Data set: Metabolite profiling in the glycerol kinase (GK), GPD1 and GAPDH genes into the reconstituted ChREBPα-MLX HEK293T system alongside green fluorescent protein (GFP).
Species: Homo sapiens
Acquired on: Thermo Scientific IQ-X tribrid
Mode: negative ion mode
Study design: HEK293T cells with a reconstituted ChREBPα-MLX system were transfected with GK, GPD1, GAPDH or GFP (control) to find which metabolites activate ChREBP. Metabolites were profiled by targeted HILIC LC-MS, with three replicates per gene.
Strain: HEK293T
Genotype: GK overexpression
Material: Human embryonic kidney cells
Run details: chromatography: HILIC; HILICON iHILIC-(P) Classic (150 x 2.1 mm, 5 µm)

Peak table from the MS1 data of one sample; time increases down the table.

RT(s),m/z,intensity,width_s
327,145.062,9.5e4,12
327,221.033,2.8e4,11
327,187.082,2.7e4,11
327,215.056,2.0e4,67
327,392.113,2.0e4,9
327,237.055,2.0e4,11
327,187.042,1.7e4,12
327,187.085,1.2e4,12
328,170.833,4.5e4,21
328,172.830,2.7e4,18
328,327.181,2.6e4,23
328,258.075,2.5e4,11
328,376.118,2.3e4,9
328,178.018,2.3e4,29
328,417.179,2.2e4,21
328,375.023,2.0e4,15
328,87.045,1.9e4,15
328,392.059,1.2e4,8
330,229.048,1.9e5,17
330,246.109,1.4e5,9
330,189.088,8.2e4,12
330,190.072,5.3e4,29
330,304.115,4.7e4,14
330,160.007,4.1e4,32
330,260.096,3.2e4,9
330,168.836,2.7e4,24
330,309.171,2.2e4,23
330,253.094,1.4e4,6
330,254.080,1.2e4,23
331,219.098,7.0e4,14
331,175.054,3.8e4,12
331,309.112,3.3e4,9
331,246.044,3.0e4,23
331,402.134,2.5e4,12
331,313.151,1.9e4,14
331,297.045,1.7e4,17
331,234.098,1.4e4,9
331,238.108,1.4e4,18
333,184.098,1.2e5,9
333,190.054,9.2e4,9
333,291.102,4.5e4,14
333,330.167,4.0e4,14
333,392.167,2.2e4,26
333,155.057,1.5e4,9
334,278.055,2.0e5,7
334,411.127,1.4e5,9
334,265.094,1.3e5,9
334,180.033,9.6e4,20
334,212.069,6.0e4,69
334,204.064,3.4e4,11
334,190.018,3.1e4,15
334,276.931,2.8e4,18
334,242.078,2.1e4,9
334,137.940,1.6e4,35
334,242.114,1.5e4,24
334,170.082,1.5e4,18
334,146.028,1.3e4,24
334,380.905,1.2e4,15
336,218.103,1.9e5,23
336,74.025,1.8e5,6
336,76.970,1.7e5,7
336,153.030,1.5e5,9
336,87.009,1.5e5,9
336,259.130,1.1e5,18
336,87.056,7.2e4,7
336,129.067,6.9e4,7
336,78.959,6.2e4,15
336,88.040,6.0e4,15
336,454.159,5.8e4,12
336,102.056,5.1e4,9
336,277.015,4.9e4,11
336,85.004,4.8e4,9
336,258.921,4.6e4,15
336,116.017,4.4e4,29
336,135.945,4.1e4,38
336,252.941,4.0e4,17
336,367.118,3.9e4,12
336,293.115,3.8e4,11
336,261.041,3.7e4,9
336,128.040,3.7e4,17
336,114.020,3.7e4,21
336,336.898,3.6e4,15
336,75.009,3.4e4,7
336,236.060,3.3e4,15
336,249.055,2.4e4,21
336,71.014,2.4e4,9
336,196.065,2.3e4,32
336,154.947,2.2e4,32
336,154.975,2.2e4,29
336,342.167,2.1e4,14
336,329.922,2.1e4,18
336,199.072,2.0e4,11
336,329.081,2.0e4,9
336,116.051,1.9e4,7
336,131.046,1.9e4,11
336,132.900,1.8e4,20
336,347.036,1.8e4,9
336,293.176,1.8e4,21
336,183.041,1.6e4,7
336,99.926,1.6e4,15
